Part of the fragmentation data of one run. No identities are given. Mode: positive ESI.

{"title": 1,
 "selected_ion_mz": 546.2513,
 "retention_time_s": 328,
 "data": [[336.176, 6], [448.212, 31], [449.215, 9], [450.209, 16], [483.270, 6], [514.226, 5], [543.288, 6], [544.161, 6], [546.251, 1000]]}

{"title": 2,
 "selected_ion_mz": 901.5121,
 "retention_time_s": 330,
 "data": [[465.260, 8], [525.281, 75], [526.284, 22], [543.293, 10], [585.303, 172], [586.308, 58], [587.309, 11], [841.491, 68], [842.494, 31], [843.499, 11], [883.505, 13], [884.508, 7], [899.504, 8], [901.513, 1000]]}

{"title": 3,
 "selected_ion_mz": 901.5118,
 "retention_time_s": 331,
 "data": [[465.257, 8], [496.299, 12], [525.281, 76], [526.283, 25], [585.304, 178], [586.308, 68], [587.311, 16], [841.492, 60], [842.495, 36], [843.500, 10], [883.501, 11], [884.504, 9], [899.495, 8], [901.512, 1000]]}

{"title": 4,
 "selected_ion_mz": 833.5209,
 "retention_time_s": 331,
 "data": [[149.109, 9], [175.054, 17], [371.210, 51], [415.238, 25], [443.235, 9], [485.283, 276], [486.289, 105], [487.293, 24], [496.302, 18], [497.308, 10], [498.319, 10], [830.487, 9], [831.505, 67], [833.522, 1000]]}

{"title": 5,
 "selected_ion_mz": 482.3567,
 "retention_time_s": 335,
 "data": [[86.063, 137], [104.076, 1000], [105.080, 71], [124.972, 234], [166.039, 40], [184.053, 829], [185.056, 64], [360.279, 25], [420.302, 47], [424.280, 55], [482.357, 490]]}

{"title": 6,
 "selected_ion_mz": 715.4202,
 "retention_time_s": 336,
 "data": [[321.172, 68], [339.183, 54], [341.199, 153], [342.202, 38], [357.195, 243], [358.198, 55], [381.196, 510], [382.200, 122], [397.192, 48], [399.207, 384], [400.211, 93], [401.219, 34], [713.404, 68], [715.420, 1000]]}

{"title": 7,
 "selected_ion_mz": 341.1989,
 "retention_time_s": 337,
 "data": [[72.043, 8], [114.062, 47], [145.076, 8], [159.093, 6], [187.091, 7], [198.203, 51], [199.205, 7], [240.253, 225], [241.256, 37], [282.266, 114], [283.269, 20], [299.294, 116], [300.297, 21], [341.199, 1000]]}

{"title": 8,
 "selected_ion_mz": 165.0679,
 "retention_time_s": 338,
 "data": [[79.020, 172], [91.022, 289], [103.024, 93], [104.031, 109], [105.038, 105], [107.019, 900], [109.071, 117], [117.040, 92], [119.057, 309], [121.036, 329], [122.045, 1000], [123.048, 131], [137.070, 611], [165.068, 521]]}

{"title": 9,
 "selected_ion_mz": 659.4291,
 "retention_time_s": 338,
 "data": [[339.184, 111], [340.187, 63], [341.199, 1000], [342.203, 222], [343.211, 56], [357.195, 30], [612.411, 35], [638.389, 32], [655.397, 21], [656.402, 584], [657.406, 203], [659.424, 21]]}

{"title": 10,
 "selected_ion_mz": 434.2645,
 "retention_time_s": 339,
 "data": [[130.003, 51], [152.043, 46], [166.061, 163], [234.130, 222], [235.134, 46], [302.197, 69], [303.202, 21], [354.268, 18], [370.263, 414], [371.266, 96], [419.241, 34], [420.245, 14], [431.233, 15], [434.264, 1000]]}

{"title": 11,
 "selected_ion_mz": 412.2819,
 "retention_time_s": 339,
 "data": [[81.035, 136], [95.053, 177], [108.017, 453], [109.071, 164], [123.089, 210], [135.091, 131], [137.034, 97], [137.107, 95], [212.147, 223], [224.148, 244], [280.215, 205], [330.269, 159], [348.280, 1000], [349.284, 212]]}

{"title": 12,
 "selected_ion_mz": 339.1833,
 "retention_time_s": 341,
 "data": [[91.022, 41], [119.057, 68], [133.038, 137], [145.039, 78], [147.054, 46], [181.080, 44], [183.096, 48], [197.113, 94], [225.111, 1000], [226.114, 72], [240.253, 59], [281.177, 192], [285.136, 228], [339.183, 515]]}

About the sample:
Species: Sarcophyton glaucum
Acquired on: maXis
Preparation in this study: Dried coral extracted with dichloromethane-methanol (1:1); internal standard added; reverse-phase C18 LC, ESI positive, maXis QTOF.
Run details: latitude and longitude as deposited: 7.27 N, 134.53 E; genotype: clade F; material: soft coral tissue, dried; extract: dichloromethane-methanol (1:1); method: C18 reverse phase, ESI positive, maXis
Data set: Sarcophyton coral samples from Palau
Keywords: coral
